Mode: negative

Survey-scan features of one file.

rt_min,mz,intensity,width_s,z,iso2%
6.60,543.308,2.0e1,7,-,-
6.60,143.873,5.1e0,3,-,-
6.60,137.008,5.1e1,22,-,-
6.60,225.107,1.5e1,4,-,-
6.60,545.326,1.2e1,7,-,-
6.61,174.829,1.1e1,6,-,-
6.61,114.936,1.1e1,4,-,-
6.63,172.835,1.9e1,7,-,-
6.63,562.316,8.1e0,4,-,-
6.64,521.336,7.1e0,5,-,-
6.64,519.311,4.1e0,5,-,-
6.66,162.842,9.2e0,4,-,-
6.66,573.276,4.4e0,5,-,-
6.67,183.014,1.5e1,13,-,-
6.67,118.988,7.0e0,4,-,-
6.67,587.343,6.1e0,4,-,-
6.68,444.137,2.7e1,3,-,-
6.68,506.121,2.3e1,4,-,-
6.68,115.920,2.1e1,9,-,-
6.68,117.924,1.0e1,4,-,-
6.68,103.917,1.0e1,5,-,-
6.69,146.933,1.4e1,10,-,-
6.69,341.105,1.0e1,5,-,-
6.69,112.983,5.1e0,5,-,-
6.70,603.335,2.6e1,5,-,-
6.70,135.899,7.1e0,7,-,-
6.71,125.873,3.0e1,16,-,-
6.71,159.866,1.2e1,6,-,-
6.71,218.860,6.8e0,3,-,-
6.71,168.839,2.0e1,5,-,-
6.72,146.898,6.1e0,5,-,-
6.73,122.894,7.1e0,6,-,-
6.74,145.932,1.2e1,5,-,-
6.75,645.243,2.6e1,5,-,-
6.75,535.073,8.1e0,3,-,-
6.75,207.836,5.1e0,4,-,-
6.76,170.838,2.7e1,3,-,-
6.76,583.237,9.1e0,3,-,-
6.77,601.271,2.2e1,5,-,-
6.77,206.974,1.0e1,5,-,-
6.77,162.983,9.7e0,7,-,-
6.77,136.892,4.1e0,6,-,-
6.77,162.844,1.2e1,3,-,-
6.77,143.861,5.1e0,6,-,-
6.78,118.932,9.1e0,4,-,-
6.78,134.899,5.1e0,3,-,-
6.78,449.183,5.0e0,6,-,-
6.79,168.835,2.4e1,8,-,-
6.79,160.843,1.3e1,8,-,-
6.79,178.862,1.0e1,4,-,-
6.80,476.119,6.1e0,3,-,-
6.81,174.831,1.0e1,3,-,-
6.82,127.868,2.5e1,3,-,-
6.82,146.935,7.9e0,4,-,-
6.84,162.840,1.7e1,7,-,-
6.84,163.863,1.4e1,4,-,-
6.85,178.979,6.1e0,5,-,-
6.86,115.918,1.9e1,7,-,-
6.86,117.931,8.1e0,5,-,-
6.87,141.866,9.1e0,9,-,-
6.88,197.806,1.3e1,6,-,-
6.88,446.125,7.5e0,3,-,-
6.88,444.132,5.4e1,3,-,-
6.88,183.013,1.7e1,15,-,-
6.88,145.934,1.2e1,11,-,-
6.88,182.858,1.2e1,3,-,-
6.89,137.008,4.5e1,16,-,-
6.89,101.944,6.1e0,3,-,-
6.89,179.840,4.1e0,4,-,-
6.90,134.988,1.1e1,2,-,-
6.90,195.813,1.1e1,5,-,-
6.90,118.991,6.1e0,6,-,-
6.90,519.304,4.1e0,4,-,-
6.91,162.981,1.5e1,4,-,-
6.92,100.929,1.3e1,14,-,-
6.93,195.809,1.1e1,5,-,-
6.93,174.876,8.6e0,5,-,-
6.93,157.869,6.1e0,2,-,-
6.93,129.871,5.3e0,4,-,-
6.95,168.837,2.4e1,8,-,-
6.96,172.830,2.9e1,13,-,-
6.96,206.978,9.1e0,4,-,-
6.96,145.928,7.8e0,4,-,-
6.98,160.844,1.9e1,3,-,-
6.98,164.828,8.1e0,7,-,-
6.99,115.919,1.7e1,9,-,-
6.99,123.901,1.1e1,10,-,-
7.00,118.936,6.8e0,6,-,-
7.00,190.927,4.2e0,2,-,-
7.01,112.987,1.1e1,3,-,-
7.02,603.332,9.5e0,3,-,-
7.02,146.933,7.1e0,4,-,-
7.03,125.876,3.4e1,8,-,-
7.03,174.826,1.3e1,4,-,-
7.03,172.865,1.1e1,3,-,-
7.03,136.872,8.0e0,4,-,-
7.04,162.834,1.7e1,5,-,-
7.04,104.925,4.7e0,5,-,-
7.04,207.839,4.1e0,3,-,-
7.05,162.981,9.1e0,6,-,-
